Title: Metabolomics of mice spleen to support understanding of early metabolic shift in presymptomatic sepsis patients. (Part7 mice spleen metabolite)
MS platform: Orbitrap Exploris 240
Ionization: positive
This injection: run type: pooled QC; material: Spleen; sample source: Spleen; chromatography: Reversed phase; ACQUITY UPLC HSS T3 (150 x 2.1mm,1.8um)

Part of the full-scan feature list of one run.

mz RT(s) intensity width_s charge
811.450 384 5.5e5 3 2
354.200 384 3.4e5 5 -
760.737 384 3.4e5 3 3
149.074 385 1.9e6 3 -
202.084 385 1.8e6 3 -
577.113 385 1.4e6 3 -
576.912 385 1.4e6 3 -
960.515 385 1.3e6 3 3
413.761 385 1.2e6 3 -
121.065 385 1.2e6 3 -
261.127 385 1.2e6 5 1
131.049 385 9.4e5 3 -
726.381 385 9.2e5 7 2
583.351 385 8.0e5 3 3
581.790 385 7.5e5 3 2
726.130 385 6.2e5 6 2
734.119 385 4.6e5 3 -
346.234 385 4.0e5 3 -
577.514 385 3.9e5 3 -
80.100 385 3.1e5 3 -
481.212 385 3.0e5 3 -
527.817 385 2.7e5 3 -
692.361 386 2.0e6 3 1
306.145 386 1.7e6 3 -
301.119 386 1.6e6 3 -
279.137 386 1.3e6 3 -
402.233 386 8.6e5 3 -
366.202 386 5.2e5 5 -
566.318 386 4.0e5 3 -
371.229 386 1.7e6 3 1
412.259 386 1.6e6 3 3
390.740 386 1.1e6 3 2
594.022 386 8.3e5 3 3
393.211 386 7.1e5 3 -
326.208 386 5.2e5 5 -
530.273 387 2.6e6 3 3
794.906 387 2.3e6 3 2
876.954 387 2.2e6 3 2
877.206 387 1.9e6 3 -
317.147 387 1.2e6 3 -
718.338 387 8.8e5 2 -
877.706 387 8.4e5 3 -
672.010 387 7.9e5 3 3
514.731 387 7.6e5 3 -
203.086 387 7.3e5 7 -
512.583 387 7.1e5 3 -
705.390 387 7.1e5 3 3
85.382 387 5.8e5 3 -
202.078 388 2.6e6 5 -
724.393 388 2.2e6 3 2
303.132 388 1.4e6 3 -
742.648 388 1.3e6 3 2
724.142 388 1.3e6 3 2
763.399 388 8.8e5 3 -
876.703 388 7.8e5 3 -
742.395 388 7.3e5 3 -
491.575 388 6.3e5 3 -
85.327 388 5.9e5 3 -
579.716 388 5.8e5 3 -
579.917 388 5.3e5 3 -
701.967 388 4.7e5 3 -
529.939 388 4.5e5 6 -
600.359 388 3.5e5 3 -
701.565 388 3.3e5 3 -
727.132 388 3.1e5 6 -
383.229 388 2.6e5 3 -
596.584 388 1.7e6 3 2
596.835 388 1.6e6 3 2
644.340 388 1.5e6 3 2
652.854 388 1.4e6 3 2
421.256 388 1.2e6 3 -
316.223 388 1.0e6 3 -
583.835 388 1.0e6 2 -
650.308 388 1.0e6 2 2
334.140 388 9.2e5 3 -
583.584 388 6.3e5 2 -
600.824 388 6.2e5 3 -
777.777 388 4.3e5 3 -
205.083 388 3.7e5 4 -
968.171 388 3.6e5 6 -
609.338 388 3.1e5 3 -
314.090 389 2.2e6 3 1
520.314 389 2.0e6 2 -
567.290 389 1.4e6 3 3
818.789 389 9.8e5 3 3
513.275 389 5.9e5 3 -
467.562 389 5.7e5 3 -
267.168 389 4.6e5 3 -
583.377 389 4.2e5 7 2
249.127 389 4.2e5 3 -
324.156 389 4.0e5 3 -
573.817 390 2.1e6 3 2
609.307 390 1.8e6 3 -
159.092 390 1.3e6 3 -
595.664 390 8.7e5 3 3
185.128 390 8.3e5 3 -
117.070 390 6.0e5 4 -
769.153 390 5.9e5 3 -
607.182 390 5.4e5 3 -
671.401 390 4.7e5 3 3
848.476 390 4.6e5 3 3
581.785 390 4.5e5 3 -
612.321 390 4.4e5 3 3
170.060 390 4.1e5 3 -
504.795 390 4.0e5 3 -
440.250 390 2.8e5 3 -
458.309 390 2.6e6 3 -
569.377 390 1.7e6 3 -
538.269 390 1.5e6 3 1
748.134 390 1.3e6 3 2
356.162 390 1.2e6 3 -
748.385 390 1.1e6 3 -
559.671 390 7.6e5 2 -
747.884 390 7.5e5 3 -
421.212 390 7.1e5 3 -
316.127 390 6.4e5 3 -
597.883 390 5.7e5 3 -
104.053 390 5.3e5 3 -
732.367 390 5.3e5 3 -
393.693 390 5.1e5 3 -
768.905 390 4.9e5 4 2
772.904 390 3.5e5 3 -
429.271 390 3.5e5 3 -
598.709 390 3.3e5 3 -
586.332 390 3.1e5 3 -
615.525 390 3.0e5 3 -
636.607 390 3.0e5 3 -
227.175 391 2.4e6 4 1
528.936 391 2.2e6 3 3
646.034 391 2.0e6 3 3
373.281 391 1.3e6 3 -
790.912 391 1.1e6 3 -
790.661 391 1.0e6 3 2
776.102 391 9.4e5 3 3
657.323 391 9.0e5 3 2
792.900 391 7.3e5 3 2
600.337 391 7.0e5 3 -
438.551 391 6.0e5 3 3
790.409 391 5.7e5 4 1
632.931 391 4.7e5 3 -
472.800 391 4.4e5 3 2
799.780 391 3.8e5 3 3
674.404 391 3.8e5 3 2
524.812 391 3.2e5 3 -
387.260 392 2.5e6 3 -
401.287 392 2.4e6 3 1
309.145 392 1.9e6 3 -
533.348 392 1.7e6 3 2
72.081 392 1.1e6 3 -
618.098 392 9.2e5 3 2
320.124 392 9.0e5 3 -
617.847 392 7.3e5 2 2
409.242 392 6.6e5 3 -
823.460 392 6.2e5 3 3
446.260 392 6.1e5 3 -
424.753 392 4.9e5 3 -
626.812 392 2.7e5 3 2
770.918 392 2.8e6 3 2
614.076 392 2.2e6 3 -
613.826 392 1.9e6 3 2
770.668 392 1.7e6 3 2
451.219 392 1.5e6 7 1
166.086 392 1.2e6 3 -
818.098 392 1.1e6 3 3
616.936 392 9.8e5 3 -
614.578 392 7.0e5 3 -
302.207 392 6.8e5 3 -
617.136 392 6.7e5 3 -
617.338 392 6.6e5 2 -
666.097 392 6.1e5 3 3
674.081 392 6.0e5 2 -
571.962 392 5.9e5 3 -
665.846 392 5.8e5 3 2
551.688 392 5.4e5 3 -
694.603 392 5.3e5 3 2
174.149 392 5.0e5 3 -
616.736 392 4.1e5 4 -
898.439 392 4.0e5 3 -
528.682 392 4.0e5 3 -
487.290 392 3.9e5 4 2
837.427 392 3.8e5 3 -
324.189 392 3.4e5 9 -
837.177 392 3.3e5 3 -
776.665 392 3.2e5 3 -
473.201 392 2.8e5 5 -
642.833 393 2.1e6 3 2
642.583 393 1.5e6 3 2
631.717 393 9.4e5 3 3
694.852 393 8.8e5 3 -
381.724 393 8.6e5 3 2
856.441 393 7.2e5 3 3
392.218 393 7.1e5 3 -
485.251 393 7.0e5 3 -
702.838 393 6.4e5 3 -
569.402 393 6.0e5 3 -
702.588 393 5.4e5 3 2
673.831 393 5.1e5 3 2
449.240 393 4.9e5 3 -
334.732 393 4.9e5 3 -
887.459 393 3.5e5 4 3
693.872 393 3.5e5 4 2
926.136 393 3.1e5 3 3
416.250 393 2.9e5 6 -
320.161 394 1.2e6 3 -
285.124 394 1.1e6 3 -
164.074 394 1.1e6 3 -
580.294 394 1.0e6 3 3
345.213 394 5.5e5 5 -
503.325 394 4.7e5 3 -
591.303 394 3.0e5 3 -
334.176 394 2.4e6 3 -
651.917 394 1.6e6 3 2
434.947 394 1.5e6 3 3
364.187 394 9.2e5 8 1
369.153 394 8.4e5 3 -
575.778 394 7.7e5 3 2
347.171 394 7.5e5 3 -
554.986 394 6.0e5 3 3
557.649 394 5.1e5 3 3
326.148 394 4.6e5 3 -
435.211 394 3.4e5 3 -
427.255 394 2.9e5 3 -
332.218 395 2.4e6 3 -
282.142 395 2.3e6 3 1
540.259 395 2.1e6 3 2
120.081 395 2.0e6 3 -
132.102 395 1.8e6 3 -
253.152 395 1.4e6 3 -
656.349 395 1.3e6 3 2
483.238 395 1.0e6 3 2
201.123 395 5.3e5 6 -
354.200 395 5.2e5 3 -
318.202 395 2.9e5 5 -
295.165 396 8.2e5 3 -
738.399 396 8.2e5 3 -
377.185 396 7.7e5 3 -
130.086 396 6.7e5 4 -
774.673 396 5.4e5 3 -
327.137 396 5.3e5 3 -
738.650 396 5.0e5 3 -
542.798 396 4.8e5 3 -
351.132 396 4.6e5 3 -
727.422 396 4.2e5 3 2
582.881 396 3.5e5 3 -
769.265 396 3.4e5 3 -
267.168 396 2.6e6 3 -
699.417 396 2.5e6 3 2
86.096 396 2.4e6 3 -
644.909 396 1.6e6 3 2
655.396 396 1.5e6 3 3
458.309 396 1.4e6 3 -
466.614 396 1.0e6 3 3
288.192 396 8.3e5 3 -
658.816 396 7.2e5 3 2
302.207 396 7.0e5 3 -
489.274 396 5.4e5 3 -
384.190 396 4.9e5 3 -
310.174 396 3.1e5 7 -
626.822 397 2.7e6 4 2
256.166 397 2.2e6 3 -
296.158 397 2.0e6 3 -
415.219 397 1.8e6 3 -
257.150 397 1.8e6 3 -
440.191 397 1.4e6 3 -
430.275 397 1.3e6 3 3
385.245 397 1.1e6 3 -
856.132 397 1.0e6 3 -
630.805 397 9.7e5 4 2
642.101 397 8.9e5 3 2
646.773 397 8.8e5 4 2
336.192 397 8.4e5 3 -
650.706 397 8.1e5 3 3
331.989 397 7.4e5 4 3
368.161 397 7.3e5 3 -
418.551 397 6.6e5 3 3
490.287 397 6.1e5 3 -
592.838 397 5.8e5 3 -
572.341 397 4.6e5 3 -
646.271 397 3.7e5 3 -
187.108 397 3.2e5 3 -
225.160 397 2.8e5 3 -
316.223 398 2.1e6 3 -
338.205 398 7.2e5 3 -
774.730 398 7.0e5 6 -
495.767 398 6.7e5 3 2
407.229 398 4.7e5 3 -
405.214 398 3.5e5 5 -
776.590 398 1.0e6 3 -
774.587 398 9.9e5 3 -
774.445 398 9.5e5 3 -
776.302 398 8.5e5 3 -
397.748 398 7.0e5 3 2
557.329 398 5.4e5 5 -
774.301 398 5.3e5 4 -
399.260 398 5.2e5 5 -
776.732 398 5.2e5 6 -
903.183 398 4.9e5 3 3
774.874 398 4.6e5 3 -
923.696 398 4.1e5 4 -
905.517 398 3.9e5 3 3
173.128 398 3.5e5 4 -
791.882 398 3.5e5 3 -
783.450 398 3.5e5 3 -
446.276 398 3.2e5 3 -
923.862 398 3.1e5 3 -
792.025 398 3.1e5 4 -
781.447 398 2.8e5 3 -
911.678 398 2.7e5 3 3
687.885 399 1.3e6 3 2
392.218 399 1.2e6 5 1
447.227 399 1.1e6 3 3
687.634 399 8.4e5 3 2
776.447 399 7.0e5 5 -
905.686 399 5.6e5 3 -
914.019 399 5.5e5 2 -
903.349 399 5.2e5 5 3
783.589 399 5.0e5 3 -
681.328 399 4.9e5 3 2
662.346 399 4.2e5 3 -
906.020 399 4.2e5 3 -
783.733 399 4.1e5 3 -
925.862 399 4.1e5 3 -
679.516 399 3.9e5 3 -
793.741 399 3.7e5 3 -
879.674 399 3.5e5 6 -
911.850 399 3.5e5 5 -
791.740 399 3.0e5 4 -
74.483 399 3.0e5 3 -
73.704 399 2.2e6 3 -
690.289 399 2.1e6 3 2
73.760 399 1.7e6 3 -
642.373 399 1.7e6 2 2
698.848 399 1.2e6 3 2
754.008 399 8.0e5 3 -
701.281 399 7.2e5 3 2
753.865 399 6.9e5 3 -
73.815 399 6.4e5 3 -
689.787 399 5.7e5 3 -
676.388 399 5.7e5 3 -
668.874 399 5.6e5 3 -
879.341 399 5.1e5 3 -
899.518 399 5.0e5 3 -
906.493 399 4.8e5 3 -
362.210 399 4.8e5 3 -
926.030 399 4.5e5 3 -
753.721 399 4.4e5 3 -
761.006 399 4.3e5 3 -
350.206 399 4.2e5 4 -
879.174 399 4.1e5 3 3
771.446 399 4.0e5 3 -
793.885 399 3.8e5 5 -
413.276 399 3.7e5 3 -
754.294 399 3.6e5 3 -
685.312 399 3.0e5 3 2
73.758 399 3.0e5 3 -
225.121 400 2.3e6 3 -
631.844 400 2.1e6 3 2
430.302 400 1.8e6 3 -
631.594 400 1.8e6 3 2
290.150 400 1.8e6 3 -
375.203 400 1.8e6 3 1
841.789 400 1.3e6 3 3
382.245 400 1.1e6 3 -
143.118 400 1.0e6 3 -
486.292 400 9.2e5 3 -
171.113 400 6.6e5 3 -
679.868 400 4.3e5 3 -
887.672 400 3.9e5 3 -
899.350 400 3.6e5 3 3
771.303 400 3.6e5 3 -
887.838 400 3.3e5 3 -
73.703 400 3.0e5 4 -
918.473 401 2.6e6 3 3
956.816 401 2.1e6 3 3
590.969 401 1.2e6 3 3
566.276 401 9.1e5 3 2
720.395 401 7.5e5 2 -
720.146 401 7.2e5 3 -
719.898 401 5.2e5 4 -
731.342 401 4.0e5 3 -
651.746 401 3.9e5 2 -
651.145 401 3.5e5 3 -
207.057 401 3.1e5 3 -
813.679 401 2.3e6 3 2
435.260 401 2.2e6 2 -
160.076 401 1.8e6 3 -
267.134 401 1.4e6 3 -
710.906 401 1.4e6 3 2
267.168 401 9.1e5 3 -
185.128 401 8.9e5 3 -
157.133 401 7.3e5 4 -
651.546 401 7.0e5 3 -
474.273 401 6.7e5 3 -
466.271 401 4.0e5 3 -
255.110 401 3.5e5 3 -
483.646 401 2.8e5 5 3
241.094 402 2.1e6 3 -
332.218 402 7.7e5 3 -
366.202 402 6.5e5 2 -
609.656 402 6.1e5 3 3
